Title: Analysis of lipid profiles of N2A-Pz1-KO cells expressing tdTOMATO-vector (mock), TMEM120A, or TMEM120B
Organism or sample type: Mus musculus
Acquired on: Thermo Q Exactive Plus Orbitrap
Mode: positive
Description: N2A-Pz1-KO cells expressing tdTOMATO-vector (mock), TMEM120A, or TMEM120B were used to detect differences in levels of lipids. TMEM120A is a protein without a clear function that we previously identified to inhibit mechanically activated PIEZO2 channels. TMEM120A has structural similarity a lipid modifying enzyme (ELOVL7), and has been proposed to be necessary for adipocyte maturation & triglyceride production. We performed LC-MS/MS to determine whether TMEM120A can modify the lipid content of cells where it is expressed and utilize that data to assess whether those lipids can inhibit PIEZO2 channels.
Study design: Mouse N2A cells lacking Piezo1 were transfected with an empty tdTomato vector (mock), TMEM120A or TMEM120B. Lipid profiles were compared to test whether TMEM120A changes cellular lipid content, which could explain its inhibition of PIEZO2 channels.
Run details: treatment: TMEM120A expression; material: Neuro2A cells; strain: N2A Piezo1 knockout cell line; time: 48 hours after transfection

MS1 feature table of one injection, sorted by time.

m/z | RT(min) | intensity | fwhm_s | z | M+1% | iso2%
667.465 | 14.15 | 1.2e5 | 5 | - | - | -
823.639 | 14.15 | 6.9e5 | 13 | - | - | -
686.438 | 14.15 | 4.9e5 | 13 | 1 | 32 | -
806.361 | 14.15 | 2.5e5 | 15 | - | - | -
920.635 | 14.15 | 1.7e5 | 4 | - | - | -
833.673 | 14.15 | 1.4e5 | 12 | - | - | -
777.619 | 14.16 | 5.0e5 | 13 | - | - | -
807.629 | 14.16 | 2.9e5 | 13 | - | - | -
851.655 | 14.16 | 2.0e5 | 9 | - | - | -
722.526 | 14.16 | 1.9e5 | 11 | - | - | -
782.650 | 14.16 | 1.7e5 | 13 | - | - | -
922.651 | 14.16 | 1.5e5 | 5 | - | - | -
787.909 | 14.16 | 1.4e5 | 5 | - | - | -
874.686 | 14.17 | 5.0e5 | 11 | 1 | 54 | -
827.634 | 14.17 | 2.8e5 | 12 | - | - | -
738.548 | 14.17 | 1.9e5 | 9 | - | - | -
658.561 | 14.17 | 1.5e5 | 17 | - | - | -
775.658 | 14.17 | 1.4e5 | 3 | - | - | -
740.521 | 14.17 | 1.3e5 | 6 | - | - | -
495.237 | 14.17 | 1.3e5 | 6 | - | - | -
801.645 | 14.17 | 1.2e5 | 4 | - | - | -
620.596 | 14.17 | 1.1e5 | 4 | - | - | -
982.269 | 14.18 | 5.3e5 | 11 | 1 | 43 | -
524.475 | 14.18 | 4.7e5 | 11 | 1 | 24 | -
541.482 | 14.18 | 4.4e5 | 11 | 1 | 41 | -
499.471 | 14.18 | 1.3e5 | 7 | - | - | -
722.509 | 14.18 | 1.2e5 | 5 | - | - | -
833.647 | 14.18 | 1.1e5 | 7 | - | - | -
831.694 | 14.18 | 1.1e5 | 6 | - | - | -
787.640 | 14.19 | 5.6e5 | 13 | - | - | -
798.589 | 14.19 | 5.2e5 | 9 | - | - | -
710.517 | 14.19 | 2.6e5 | 3 | - | - | -
860.636 | 14.19 | 1.5e5 | 13 | - | - | -
789.316 | 14.19 | 9.0e4 | 4 | - | - | -
749.578 | 14.20 | 6.9e5 | 12 | - | - | -
592.565 | 14.20 | 6.1e5 | 11 | 1 | 50 | -
946.717 | 14.20 | 1.8e5 | 10 | - | - | -
574.555 | 14.20 | 1.2e5 | 9 | - | - | -
622.539 | 14.20 | 1.2e5 | 8 | - | - | -
516.498 | 14.20 | 1.1e5 | 7 | - | - | -
